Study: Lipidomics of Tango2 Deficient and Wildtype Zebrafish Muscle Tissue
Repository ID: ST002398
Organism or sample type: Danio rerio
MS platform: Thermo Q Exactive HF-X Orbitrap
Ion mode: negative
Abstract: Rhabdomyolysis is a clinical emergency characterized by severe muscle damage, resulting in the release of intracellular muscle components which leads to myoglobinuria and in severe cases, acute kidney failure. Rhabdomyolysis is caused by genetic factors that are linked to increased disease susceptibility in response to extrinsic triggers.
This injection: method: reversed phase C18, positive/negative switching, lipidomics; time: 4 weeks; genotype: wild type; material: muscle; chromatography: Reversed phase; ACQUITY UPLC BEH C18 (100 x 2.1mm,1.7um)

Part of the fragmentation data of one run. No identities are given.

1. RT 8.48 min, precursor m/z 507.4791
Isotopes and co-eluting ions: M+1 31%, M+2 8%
60.9415 2
227.2423 1
417.7123 1
447.0023 1
507.4790 100

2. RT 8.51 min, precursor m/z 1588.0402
112.5297 7
140.0114 13
264.9194 6
277.2180 100
283.2429 37
301.6606 22
303.2282 7
327.2000 8
327.2338 92
474.2636 19
702.1313 9
784.4960 22

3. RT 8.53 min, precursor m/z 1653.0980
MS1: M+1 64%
128.1112 6
168.0431 13
197.4684 6
224.0697 7
253.2163 13
257.2263 17
277.2192 30
277.2472 6
279.2338 100
280.2369 32
301.1837 7
301.2179 81
301.6211 6
301.7224 13
302.2191 18
303.2331 29
304.0735 8
304.2350 7
327.2327 9
377.3329 7
490.7307 7
711.8857 12
788.5264 31
789.5317 27
1037.8811 7

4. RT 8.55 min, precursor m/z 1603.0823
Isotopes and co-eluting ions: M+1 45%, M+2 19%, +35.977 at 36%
168.0435 12
253.2177 80
254.2196 18
262.7699 11
277.2180 100
278.2207 27
279.2328 73
280.2350 13
301.2196 63
301.7080 47
302.2186 17
361.1291 11
710.9351 19
711.0691 27
738.4986 15
739.5231 15
747.5488 12
788.5235 20
789.5188 18
1143.5626 13
1410.0372 13
1464.1868 12

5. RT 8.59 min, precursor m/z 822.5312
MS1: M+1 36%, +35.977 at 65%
59.0128 16
60.9446 18
78.9579 31
140.0114 17
196.9419 10
227.2013 100
253.2188 12
277.2174 30
283.2440 36
301.2155 12
315.2339 15
327.2329 63
529.9248 10
712.1430 25
712.2736 20
813.8630 11

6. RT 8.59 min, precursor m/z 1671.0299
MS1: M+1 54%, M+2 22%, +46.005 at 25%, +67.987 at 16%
140.0116 17
153.5546 6
196.0381 19
226.7127 5
229.1954 13
283.2435 52
284.2455 16
301.6574 15
327.2337 100
328.2376 25
385.2897 6
524.2778 16
702.0658 9

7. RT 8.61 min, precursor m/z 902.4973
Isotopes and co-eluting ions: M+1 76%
78.9580 21
126.9075 9
126.9333 9
140.0110 27
196.0380 16
229.1945 14
283.2433 52
301.7123 19
307.2281 13
327.2336 100
524.2741 13
679.1486 11
712.5131 30
850.7889 10

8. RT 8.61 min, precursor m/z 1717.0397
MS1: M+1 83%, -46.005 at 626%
152.9952 41
192.6826 6
223.0024 15
241.0123 58
281.2161 8
281.2491 100
301.2150 27
301.7149 16
304.2304 6
328.2220 7
329.2463 10
388.2063 7
417.2389 14
579.2953 16
623.8486 7
712.5834 18
881.5189 93
1054.5574 7
1284.9523 7

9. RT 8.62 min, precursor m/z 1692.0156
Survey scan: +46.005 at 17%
143.0040 8
152.9956 21
164.4256 8
174.6559 8
180.5191 8
196.0381 12
201.4708 8
206.4527 8
241.0101 37
255.2316 35
283.2442 61
301.2150 15
327.2333 100
524.2812 13
702.7322 16
823.3194 9
834.5146 16
855.5058 22
856.5128 25
936.6890 9

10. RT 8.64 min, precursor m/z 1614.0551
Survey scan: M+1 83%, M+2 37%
135.1174 4
140.0115 12
161.0955 4
196.0373 14
229.1963 6
283.2434 51
301.7083 11
327.1936 8
327.2336 100
328.2331 7
349.0840 5
524.2788 6
702.0132 7
834.5150 15
1541.4696 5

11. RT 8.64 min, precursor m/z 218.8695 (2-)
54.2525 17
55.5933 16
60.5842 21
60.5871 26
63.2682 18
64.2808 17
135.0250 19
152.9963 27
170.9872 29
174.9893 100
175.0376 29
178.9933 72
190.9933 36
198.9823 49
198.9997 54

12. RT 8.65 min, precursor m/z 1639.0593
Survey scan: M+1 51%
140.0109 11
196.0376 16
229.1955 15
283.2415 45
301.7126 18
327.2335 100
328.2347 19

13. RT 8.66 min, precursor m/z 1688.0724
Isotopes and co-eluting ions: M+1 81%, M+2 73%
123.5428 4
140.0118 14
196.0370 9
229.1948 7
266.8002 4
283.2435 53
301.6563 11
327.1918 6
327.2338 100
524.2818 11
624.6331 4
701.8311 5
834.5158 15
1479.9014 4

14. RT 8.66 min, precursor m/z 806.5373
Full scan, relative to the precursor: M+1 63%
59.0126 17
60.9357 31
78.9577 35
152.9954 24
229.8285 13
271.2283 38
277.2190 21
283.2425 51
327.2328 100
436.2836 32
614.9209 13
634.9496 12
657.8373 13
672.4720 13
701.8425 20
746.5079 15

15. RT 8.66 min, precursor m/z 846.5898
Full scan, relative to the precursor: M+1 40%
60.9340 7
78.9581 9
85.9108 3
115.8575 3
140.0114 8
196.0399 4
203.1982 4
301.7064 12
329.0028 4
347.2594 100
365.2713 17
464.3164 8
533.1989 4
701.7816 6
812.5828 13

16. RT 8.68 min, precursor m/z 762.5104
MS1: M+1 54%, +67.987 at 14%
59.0128 7
60.9362 7
78.9582 15
150.9090 4
168.0428 9
224.0697 9
227.2016 100
229.1973 5
240.0535 3
253.2188 11
277.2225 4
283.2433 26
301.2184 11
327.2337 43
452.2787 5
473.3784 4
702.8974 6

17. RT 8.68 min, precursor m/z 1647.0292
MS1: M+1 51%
129.1483 14
207.6745 14
239.6739 14
242.0656 15
283.2411 56
303.2333 29
308.3138 18
323.3290 19
327.2330 100
328.2370 24
445.8490 21
712.3433 27
712.4856 34
742.3852 19

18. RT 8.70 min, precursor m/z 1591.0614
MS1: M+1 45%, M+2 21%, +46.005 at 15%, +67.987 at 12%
140.0114 18
196.0385 16
277.2176 8
283.2437 47
284.2452 13
303.2336 100
304.2341 26
327.2341 91
328.2374 34
500.2818 15
701.3715 9
706.5475 8
810.5145 20
811.5239 14

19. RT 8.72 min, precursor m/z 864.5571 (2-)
126.0244 20
135.6452 22
182.0661 21
204.9811 25
283.2420 28
297.1064 23
320.5999 18
327.2334 40
329.2495 100
362.0578 21
435.0214 32
436.0251 40
503.4232 26
701.8840 28
1003.8588 27
1513.1257 27

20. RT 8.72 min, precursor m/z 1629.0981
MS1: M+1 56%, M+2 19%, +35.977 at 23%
115.0638 7
142.6724 5
168.0438 13
221.3816 5
224.0688 6
253.1946 6
253.2176 60
254.2194 12
277.2181 62
278.2200 13
279.2333 100
280.2352 21
283.2399 13
284.2472 7
327.2335 33
328.2332 7
712.4339 22
764.5316 18
782.7830 7
788.5269 12
789.5276 12
1091.7345 6

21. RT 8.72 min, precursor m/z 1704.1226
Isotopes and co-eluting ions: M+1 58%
143.8555 12
168.0442 15
247.1289 10
277.2177 75
279.2335 100
283.2423 17
294.8291 10
327.2339 45
329.2483 51
334.4204 12
377.2819 10
420.0613 9
486.9129 9
712.4010 18
712.5458 28
764.5360 19
864.5651 13
1224.1302 12
1388.2990 11

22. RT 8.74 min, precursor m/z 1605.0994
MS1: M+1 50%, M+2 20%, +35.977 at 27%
119.9856 4
164.3868 4
277.2180 77
278.2227 19
279.2334 100
280.2374 29
301.6499 4
404.0529 4
502.3062 5
568.3658 4
635.2435 4
701.5410 7
764.5300 19
765.5378 15
904.4868 5

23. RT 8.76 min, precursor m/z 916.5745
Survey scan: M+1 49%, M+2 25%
100.8911 12
112.9850 19
120.9023 12
283.2438 37
321.2451 100
327.2320 67

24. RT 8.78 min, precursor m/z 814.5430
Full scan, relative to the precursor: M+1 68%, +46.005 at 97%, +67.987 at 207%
59.0128 14
60.9377 21
60.9638 8
78.9579 29
168.0427 28
209.9586 7
224.0680 16
245.7472 7
257.2267 11
277.2158 38
279.2334 100
301.2183 68
301.7066 23
303.2332 95
305.2491 84
327.2363 10
452.2859 8
701.9945 16

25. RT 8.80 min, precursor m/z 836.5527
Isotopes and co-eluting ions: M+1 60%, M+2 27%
60.9376 31
78.9581 28
168.0436 13
182.2219 10
257.2281 17
267.2330 100
279.2326 18
301.2172 83
456.7630 10
702.8558 17
702.9793 14

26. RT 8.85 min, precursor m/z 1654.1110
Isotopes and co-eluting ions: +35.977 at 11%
168.0426 7
171.0477 5
224.0695 5
253.2167 9
277.2175 42
279.2336 100
301.6535 10
327.2312 14
329.2449 4
365.4931 4
712.4672 10
764.5403 8
814.5432 10
1228.7056 5

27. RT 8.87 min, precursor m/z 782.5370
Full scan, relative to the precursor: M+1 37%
60.9366 28
78.9581 34
152.9949 19
199.8550 11
203.1801 9
255.2332 14
257.2295 16
281.2473 14
301.2181 100
428.6967 10
430.3813 10
438.2986 23
563.6368 10
643.9607 10
701.3525 21
722.5218 17

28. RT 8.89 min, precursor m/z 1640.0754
140.0115 10
140.4457 3
196.0372 7
246.5996 3
253.6106 3
259.2421 8
279.2328 5
283.2414 14
300.9529 3
301.2150 5
303.2333 100
320.8842 4
327.1996 3
327.2331 28
329.2476 9
359.5008 4
441.5369 4
462.1092 3
500.2766 4
524.2824 4
712.0129 9
748.3655 3
810.5174 13

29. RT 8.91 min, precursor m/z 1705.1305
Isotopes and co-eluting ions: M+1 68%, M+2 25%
153.6456 6
159.4907 6
168.0434 9
279.2336 100
280.2346 20
281.1142 6
283.2411 24
284.2473 8
305.9351 5
327.2342 45
328.2350 16
329.2477 5
504.3175 8
711.6260 21
814.5508 19
815.5568 16
1072.3046 7
1425.5697 6
1652.2614 6

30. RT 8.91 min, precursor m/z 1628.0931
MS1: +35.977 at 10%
224.0684 12
231.2107 10
246.5691 8
255.2332 87
275.2024 98
277.2160 12
279.2337 100
283.2424 24
301.6515 25
327.2341 56
433.9073 10
492.0420 9
504.3064 13
712.1757 33
727.6364 9
738.5095 41
814.5476 35
1122.0651 10

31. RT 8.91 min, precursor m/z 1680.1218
125.0562 3
145.9781 4
149.2798 3
163.6927 3
168.0427 8
172.3997 3
224.0680 12
241.5130 3
253.2148 5
277.2179 36
279.2334 100
283.2401 13
284.2428 4
303.2324 22
305.2487 33
327.2331 38
504.3136 7
790.5392 20
814.5499 19
858.1592 4
1470.6268 4

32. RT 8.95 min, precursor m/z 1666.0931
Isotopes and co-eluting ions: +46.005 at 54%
123.2414 5
140.0116 13
214.9953 81
215.0204 14
229.1964 9
279.2327 10
283.2442 49
311.6845 6
327.1921 7
327.2336 100
329.2488 73
524.2863 6
526.2968 16
582.7599 6
836.5358 21
853.3651 7

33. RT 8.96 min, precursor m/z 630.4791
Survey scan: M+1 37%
79.9561 2
214.9915 14
364.2535 100
630.4778 14

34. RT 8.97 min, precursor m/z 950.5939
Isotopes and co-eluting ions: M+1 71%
78.9583 38
102.0323 12
132.1628 15
168.0432 27
229.1947 14
283.2452 47
301.7104 31
327.2324 100
355.2658 61
580.3495 16
702.2364 32

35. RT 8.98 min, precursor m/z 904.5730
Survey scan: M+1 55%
78.9583 14
120.0239 12
145.9820 13
257.2303 18
301.2174 100
335.2580 83
360.2183 13
776.4523 14

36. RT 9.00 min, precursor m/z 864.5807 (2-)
143.7337 36
301.6569 100
302.2524 33
327.2298 46
368.5818 35
435.0212 50
436.0189 40
696.3142 41
1309.6499 42

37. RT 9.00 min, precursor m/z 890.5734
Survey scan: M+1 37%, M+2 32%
78.9579 51
168.0424 26
224.0706 23
229.1963 14
283.2451 61
311.2752 13
327.2329 100
355.2659 49
701.9154 15
735.0497 11

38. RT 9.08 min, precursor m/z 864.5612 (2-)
126.1860 23
141.4735 28
168.0418 32
246.7456 27
272.8439 22
279.6309 22
283.2411 53
285.2523 23
321.1208 23
327.2291 100
329.2456 89
436.0273 27
651.0522 35
702.0932 33

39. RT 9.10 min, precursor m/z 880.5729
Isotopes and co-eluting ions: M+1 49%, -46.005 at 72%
64.8846 7
67.0947 7
77.1046 6
78.9581 30
95.9294 6
96.9681 6
102.9115 7
152.9954 47
255.2337 11
277.2172 100
285.2463 11
327.2321 10
329.2489 24
335.2586 47
375.9860 6
625.1548 7
701.6289 10

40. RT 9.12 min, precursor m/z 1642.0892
118.4952 4
127.3576 4
140.0112 11
152.7735 4
152.9958 4
162.3173 4
163.0428 4
171.1355 3
196.0376 6
277.2156 9
279.2334 100
283.2443 29
285.2592 4
301.7119 5
304.4932 4
327.2336 47
329.2459 12
474.7682 4
476.2774 11
702.2529 6
786.5108 18
949.2943 5
1203.0466 4
1418.7610 4
